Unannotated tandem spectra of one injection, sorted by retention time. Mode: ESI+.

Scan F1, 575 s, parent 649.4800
197.1243 1
204.1097 12
222.1203 2
243.0957 4
257.1099 3
468.3540 21
469.3574 12
470.3687 2
647.4791 5
649.4808 100

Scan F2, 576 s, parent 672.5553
163.1102 4
165.0887 100
166.0920 10
177.0885 6
181.1202 32
203.1033 6
205.1192 4
217.1202 9
427.3556 5

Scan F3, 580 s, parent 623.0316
351.9608 14
393.9705 25
415.9747 15
455.9888 18
475.9936 26
477.9877 38
540.0051 97
541.0137 13
558.0161 35
623.0303 100

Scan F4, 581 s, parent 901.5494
567.2588 40
592.2665 18
593.2733 42
626.2722 38
627.2798 100
628.2809 17
883.5331 17
885.5485 34
886.5508 17
901.5457 29

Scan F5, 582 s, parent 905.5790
567.2581 43
568.2660 15
593.2726 17
626.2766 32
627.2799 99
628.2810 34
629.2848 9
885.5504 17
903.5615 18
905.5770 100

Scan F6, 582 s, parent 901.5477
533.2528 40
591.2602 27
592.2723 25
593.2774 69
594.2762 36
626.2788 27
627.2780 69
883.5316 27
885.5460 41
901.5463 100

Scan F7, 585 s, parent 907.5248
569.2046 52
593.2768 44
627.2780 36
629.2279 36
631.2448 28
885.5504 37
886.5568 58
903.5569 60
904.5708 100
905.5602 37

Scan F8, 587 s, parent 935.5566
593.2695 27
627.2381 22
635.2850 100
636.2900 67
680.3288 19
707.3121 22
917.5335 18
932.5528 15
933.5489 35
935.5535 34

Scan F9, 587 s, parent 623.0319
351.9594 14
393.9730 20
413.9813 15
415.9701 12
455.9846 23
475.9945 29
477.9883 41
540.0039 100
558.0172 26
623.0326 94

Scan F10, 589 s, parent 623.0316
393.9700 24
413.9756 16
415.9738 23
455.9894 16
475.9925 22
477.9866 42
540.0054 88
541.0060 15
558.0140 31
623.0302 100

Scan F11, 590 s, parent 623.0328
331.9526 13
393.9679 20
455.9879 26
457.9808 11
475.9895 26
477.9890 47
540.0052 99
541.0121 12
558.0166 26
623.0317 100

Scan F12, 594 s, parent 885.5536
533.2529 59
534.2596 25
591.2676 9
592.2673 48
593.2732 100
594.2761 37
595.2836 15
867.5387 41
868.5548 15
885.5530 56

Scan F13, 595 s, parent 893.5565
539.2414 100
540.2468 31
541.2365 7
615.2579 18
616.2614 9
893.5536 13

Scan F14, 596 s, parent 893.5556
539.2407 100
540.2428 39
541.2462 9
615.2529 15
616.2585 7
893.5541 12

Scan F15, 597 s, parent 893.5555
539.2402 100
540.2437 37
541.2475 9
615.2581 14
616.2567 6
893.5541 12

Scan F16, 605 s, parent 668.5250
163.1089 25
313.1736 11
339.1533 15
539.3738 9
540.3820 9
577.4708 10
605.4534 100
606.4594 32
607.4645 15
623.4623 25

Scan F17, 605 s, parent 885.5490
533.2522 36
534.2572 11
592.2672 36
593.2750 100
594.2770 33
595.2814 6
609.2721 10
867.5463 7
869.5603 11
883.5272 20

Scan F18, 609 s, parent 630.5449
191.1769 48
203.1779 16
217.1567 13
217.1920 19
227.1777 16
255.2067 18
405.3505 100
406.3519 35
423.3605 51
424.3622 20

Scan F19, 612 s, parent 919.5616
593.2730 55
621.2302 36
673.3029 42
679.3121 37
691.3102 100
692.3138 44
693.3262 24
901.5496 22
903.5636 44
919.5604 60

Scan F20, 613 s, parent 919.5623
593.2729 58
594.2830 28
635.2850 32
673.3034 37
691.3086 100
692.3210 37
901.5453 35
902.5496 26
903.5663 23
919.5621 69

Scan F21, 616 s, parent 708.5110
439.2010 15
495.2640 81
496.2672 27
551.3268 100
552.3291 34
607.3897 75
608.3925 27
609.4001 7
663.4509 48
664.4542 20

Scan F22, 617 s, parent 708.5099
439.2018 18
495.2640 95
496.2673 28
551.3265 100
552.3295 34
607.3886 80
608.3928 32
609.3955 7
663.4520 46
664.4556 21

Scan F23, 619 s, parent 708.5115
439.2013 20
495.2645 100
496.2677 30
551.3269 94
552.3309 32
553.3328 7
607.3893 70
608.3937 28
663.4525 38
664.4548 16

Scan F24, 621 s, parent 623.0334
331.9525 21
351.9605 20
393.9702 20
415.9782 19
455.9870 19
475.9991 21
477.9900 35
540.0051 100
558.0190 54
623.0338 95

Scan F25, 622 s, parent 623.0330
291.9353 16
393.9709 24
415.9756 13
455.9837 21
475.9952 17
477.9901 42
540.0069 94
541.0065 13
558.0162 41
623.0327 100

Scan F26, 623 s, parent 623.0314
331.9522 23
393.9724 26
413.9772 20
415.9688 16
455.9952 17
475.9954 33
477.9865 35
540.0080 79
558.0140 32
623.0336 100

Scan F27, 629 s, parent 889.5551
533.2542 15
551.2255 68
593.2745 54
594.2835 20
609.2682 17
610.2433 33
611.2474 100
612.2530 36
887.5654 19
889.5475 58

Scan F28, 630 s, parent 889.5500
551.2249 56
552.2334 30
592.2696 30
593.2718 100
594.2771 38
610.2454 33
611.2489 78
612.2482 36
887.5692 29
889.5502 95

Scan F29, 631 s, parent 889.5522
533.2512 22
539.2436 22
551.2295 19
592.2635 28
593.2729 100
594.2787 48
611.2471 36
612.2500 17
887.5719 45
889.5459 57

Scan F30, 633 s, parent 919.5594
477.2653 26
563.2623 39
578.2879 70
579.2911 33
591.2622 29
622.2733 42
641.2955 25
901.5462 37
902.5593 23
919.5592 100

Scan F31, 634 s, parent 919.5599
535.2308 26
563.2613 26
578.2888 33
579.2942 22
622.2744 43
641.2964 52
651.2822 22
901.5499 39
902.5486 29
919.5620 100

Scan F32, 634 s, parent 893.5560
539.2375 100
540.2454 40
541.2394 7
571.2579 6
612.2486 6
615.2551 38
616.2535 14
889.5651 9
890.5757 10
893.5542 23

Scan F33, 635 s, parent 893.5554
539.2396 100
540.2438 27
541.2553 13
594.2711 12
595.2784 10
615.2594 26
616.2505 10
889.5731 14
890.5875 12
893.5499 18

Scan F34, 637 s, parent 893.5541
539.2392 100
540.2418 22
593.2646 16
594.2766 31
595.2812 14
615.2526 25
616.2574 11
889.5734 25
890.5775 19
893.5471 18

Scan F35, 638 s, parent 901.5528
591.2585 100
592.2617 39
622.2874 16
623.2827 63
625.2602 21
869.5739 18
883.5413 55
884.5345 27
885.5564 24
901.5525 97

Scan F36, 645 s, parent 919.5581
503.2439 15
547.2277 14
579.2487 35
592.2728 14
607.2527 14
639.2680 27
640.2879 19
885.5653 16
917.5713 48
919.5609 100

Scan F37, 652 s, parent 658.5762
177.1591 14
191.1766 27
203.1799 17
217.1563 18
217.1915 19
219.1680 11
285.2148 16
405.3495 100
406.3511 37
423.3617 47

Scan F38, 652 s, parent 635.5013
617.4879 100
618.4882 70
618.5817 8
619.4985 10
635.5038 24

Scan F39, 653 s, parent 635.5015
445.3358 6
617.4891 100
618.4898 53
618.5779 8
619.5024 8
635.4976 36

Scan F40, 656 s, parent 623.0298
311.9462 20
393.9703 20
411.9832 17
413.9771 42
475.9934 29
476.9998 19
477.9877 65
540.0062 93
558.0135 67
623.0356 100

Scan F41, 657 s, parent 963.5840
517.2206 7
533.2155 9
550.2614 9
603.2151 11
621.2328 100
622.2344 55
623.2568 9
653.2587 18
654.2607 13
963.5732 9

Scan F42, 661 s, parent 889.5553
533.2170 23
534.2144 15
575.2662 14
592.2750 20
593.2385 100
594.2420 47
611.2451 26
612.2464 11
887.5634 45
889.5678 16

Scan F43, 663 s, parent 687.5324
107.0857 13
162.0586 6
205.1178 6
264.1893 6
282.2726 6
322.2701 7
459.3204 68
460.3244 37
573.4792 7
687.5308 100

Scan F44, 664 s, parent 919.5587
492.2107 9
503.2411 11
565.2313 10
623.2477 17
625.2689 12
641.2642 10
832.5486 18
901.5394 27
902.5490 9
919.5565 100

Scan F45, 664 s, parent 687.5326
135.1101 7
137.1296 7
141.0567 8
177.1601 7
182.1227 8
252.2721 7
269.2276 8
459.3224 100
460.3203 24
687.5258 74

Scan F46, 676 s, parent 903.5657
565.2493 16
575.2300 13
589.2469 19
607.2529 77
608.2581 29
609.2748 21
625.2671 61
626.2672 26
885.5421 13
903.5706 100

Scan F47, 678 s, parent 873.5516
535.2350 56
536.2401 14
593.2746 6
594.2510 25
595.2547 100
596.2575 34
597.2572 7
873.5502 47

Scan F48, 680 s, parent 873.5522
535.2318 51
536.2369 20
537.2390 4
594.2457 22
595.2520 100
596.2575 28
597.2662 9
873.5537 40

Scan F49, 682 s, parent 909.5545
537.2276 29
538.2299 8
555.2386 51
556.2412 37
599.2448 7
613.2400 18
629.2632 5
631.2396 16
632.2460 9
909.5491 100

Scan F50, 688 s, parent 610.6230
281.2916 15
282.2758 100
283.2783 17
299.3038 42
300.3065 11
309.3229 24
310.3086 91
311.3102 16
327.3336 42
565.5602 13

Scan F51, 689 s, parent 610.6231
281.2954 30
282.2776 100
283.2817 20
299.3049 45
300.3093 12
309.3234 18
310.3095 90
311.3109 26
327.3347 49
565.5679 13

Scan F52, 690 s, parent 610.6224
281.2927 31
282.2773 100
283.2826 26
299.3042 36
300.3087 8
309.3254 20
310.3094 94
311.3141 21
327.3349 27
565.5632 13

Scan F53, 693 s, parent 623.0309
135.1141 17
331.9513 20
351.9633 15
393.9730 19
413.9742 29
415.9710 26
477.9850 42
540.0019 100
558.0184 32
623.0296 73

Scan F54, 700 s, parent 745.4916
95.0865 14
109.0975 8
120.9649 9
194.9993 100
347.1758 8
551.5087 14
552.5112 9
742.4473 9
743.4849 11
743.5857 8

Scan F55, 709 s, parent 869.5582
403.2904 5
437.2896 5
533.2521 54
534.2646 13
575.2643 5
592.2661 26
593.2747 100
594.2792 36
595.2806 12
869.5596 60

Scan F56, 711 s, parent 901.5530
545.2159 25
573.2018 14
589.2339 13
605.2365 100
606.2460 48
607.2584 18
622.2606 27
623.2523 79
624.2491 29
901.5477 20

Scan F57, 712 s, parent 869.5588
533.2547 67
534.2643 16
565.2891 4
592.2651 69
593.2749 100
594.2828 31
595.2774 8
869.5560 48

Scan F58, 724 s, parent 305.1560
104.0931 5
108.0774 5
137.0925 5
192.1124 5
220.1628 5
293.9977 5
303.1534 5
303.3106 6
305.1553 100

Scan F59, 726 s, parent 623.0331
331.9517 22
393.9672 15
413.9745 25
455.9852 18
457.9857 15
475.9940 34
477.9855 55
540.0061 100
558.0195 34
623.0357 96

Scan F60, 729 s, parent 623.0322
331.9520 13
393.9694 16
413.9790 12
415.9706 13
455.9875 16
475.9929 18
477.9893 38
540.0060 100
558.0157 29
623.0322 97

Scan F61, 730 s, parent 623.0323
393.9713 19
413.9775 14
415.9733 16
455.9855 21
475.9938 22
477.9891 44
540.0056 100
541.0087 14
558.0160 28
623.0312 99

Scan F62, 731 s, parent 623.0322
331.9524 15
393.9703 23
413.9750 17
415.9704 16
455.9859 21
475.9939 24
477.9890 41
540.0059 100
558.0148 36
623.0316 81

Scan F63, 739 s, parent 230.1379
107.0557 21
108.0601 5
124.0845 42
125.0872 8
148.0841 35
149.0791 28
172.0843 4
189.1112 17
214.1057 4
230.1386 100

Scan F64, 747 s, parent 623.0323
331.9529 12
393.9693 22
413.9752 15
415.9725 16
455.9873 23
475.9925 24
477.9883 39
540.0049 100
558.0150 36
623.0312 99

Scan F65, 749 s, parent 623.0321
331.9524 12
393.9694 18
413.9745 11
415.9707 12
455.9860 19
475.9920 21
477.9891 41
540.0062 96
558.0143 30
623.0311 100

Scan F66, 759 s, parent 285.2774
109.0974 8
124.1053 8
171.8624 10
190.8734 18
213.0136 8
215.9033 10
223.8912 8
225.8923 15
226.8942 100
254.8893 11

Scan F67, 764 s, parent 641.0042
115.1109 12
235.1414 12
254.9386 15
455.8177 11
514.7783 14
519.8078 12
582.0200 12
602.0193 100
603.0411 18
622.0281 31

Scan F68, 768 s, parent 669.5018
540.0056 13
622.0281 100
623.0332 29

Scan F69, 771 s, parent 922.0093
220.9929 4
297.1576 5
324.9862 5
425.2999 5
532.9847 5
622.0292 21
623.0076 4
623.0492 5
735.6633 5
922.0167 100

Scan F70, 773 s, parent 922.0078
418.0449 5
464.8604 5
570.9531 5
603.0272 5
622.0402 15
623.0224 8
624.0513 5
626.9429 8
644.0132 7
922.0164 100

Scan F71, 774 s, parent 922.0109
266.9082 9
285.9246 6
477.9970 6
622.0352 20
622.0798 6
636.8788 6
713.9339 6
729.9421 11
795.0620 6
922.0102 100

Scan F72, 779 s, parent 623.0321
393.9702 23
413.9766 16
415.9716 14
455.9865 20
475.9929 25
477.9888 41
540.0054 100
541.0073 12
558.0161 35
623.0317 94

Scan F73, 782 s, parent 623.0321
331.9531 11
393.9694 21
413.9767 16
415.9728 14
455.9871 22
475.9926 24
477.9889 38
540.0067 100
558.0174 33
623.0323 95

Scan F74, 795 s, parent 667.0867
539.9995 10
622.0284 100
623.0325 15

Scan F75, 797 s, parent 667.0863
540.0067 11
622.0301 100
623.0316 20

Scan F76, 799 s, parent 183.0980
97.9673 39
113.9596 46
116.9683 33
131.9726 100
132.9720 13
136.9506 18
141.9561 13
150.9532 11
154.9634 12
159.9723 12

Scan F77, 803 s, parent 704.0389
403.2311 5
449.3001 5
455.9956 6
464.0760 7
580.7858 7
602.0281 10
603.0505 7
622.0231 7
644.0155 100
645.0320 9

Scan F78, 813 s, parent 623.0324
331.9535 12
393.9694 22
413.9762 15
415.9716 14
455.9876 20
475.9934 24
477.9886 40
540.0062 100
558.0167 34
623.0317 98

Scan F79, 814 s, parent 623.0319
393.9690 21
413.9771 14
415.9717 13
455.9867 18
475.9928 23
477.9889 37
540.0060 95
541.0073 13
558.0170 35
623.0323 100

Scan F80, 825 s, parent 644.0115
225.1168 8
248.9790 7
274.1474 6
301.0288 7
419.0248 6
583.0377 7
602.0293 8
603.0247 7
603.9985 7
644.0129 100

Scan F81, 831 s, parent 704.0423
391.1011 7
416.7850 6
425.2249 6
582.0192 6
602.0258 29
619.9727 6
622.0426 6
644.0182 100
645.0219 10
680.0023 6

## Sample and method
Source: Atta texana
MS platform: maXis
Material: fungus garden
Method: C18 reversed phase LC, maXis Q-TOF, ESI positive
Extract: dichloromethane-methanol (2:1)
Setting: fungus garden layer A
Data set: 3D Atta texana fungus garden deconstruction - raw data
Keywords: Atta texana, Fungus-growing Atta texana
